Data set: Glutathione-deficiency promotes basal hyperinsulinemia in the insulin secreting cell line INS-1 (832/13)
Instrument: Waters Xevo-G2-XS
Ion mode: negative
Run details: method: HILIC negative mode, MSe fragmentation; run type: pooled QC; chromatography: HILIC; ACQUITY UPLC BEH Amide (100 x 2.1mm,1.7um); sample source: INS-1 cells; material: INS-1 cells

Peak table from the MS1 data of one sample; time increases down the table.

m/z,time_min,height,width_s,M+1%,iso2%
256.958,10.10,2.1e4,9,-,-
96.976,10.10,2.0e4,32,-,-
198.992,10.10,9.2e3,30,-,-
268.132,10.10,6.0e3,19,18,-
295.130,10.10,4.3e3,52,21,-
292.889,10.10,3.7e3,18,27,33
353.205,10.10,3.3e3,11,-,-
224.092,10.10,3.2e3,13,-,-
256.962,10.12,2.3e4,22,-,-
242.104,10.12,8.6e3,10,-,-
179.984,10.12,3.9e3,31,-,-
241.118,10.12,3.7e3,4,-,-
232.925,10.13,3.0e4,20,-,-
214.913,10.13,8.2e3,33,18,-
346.974,10.13,4.2e3,34,-,-
234.923,10.13,3.8e3,33,-,-
287.018,10.13,2.2e3,27,-,-
223.029,10.15,3.3e3,26,-,-
278.941,10.15,3.0e3,10,-,-
239.087,10.17,3.8e3,9,-,-
255.392,10.20,5.7e3,13,-,-
319.010,10.20,4.0e3,45,-,-
331.266,10.20,2.4e3,64,-,-
137.939,10.22,5.2e3,86,-,-
285.269,10.22,4.0e3,29,-,-
255.088,10.22,2.4e3,15,-,-
122.974,10.24,5.6e3,48,-,-
248.579,10.24,2.2e3,18,-,-
135.944,10.25,1.2e4,71,-,-
227.201,10.25,4.3e3,58,16,-
435.353,10.25,2.7e3,13,34,-
248.583,10.25,2.6e3,8,-,-
283.435,10.25,2.2e3,14,-,-
259.073,10.27,3.6e3,7,-,-
224.095,10.29,2.7e3,15,-,-
215.072,10.30,3.1e3,12,-,-
429.079,10.30,2.7e3,51,-,-
248.079,10.32,6.8e3,16,-,-
171.064,10.32,2.5e3,60,-,-
426.020,10.34,3.8e3,24,-,-
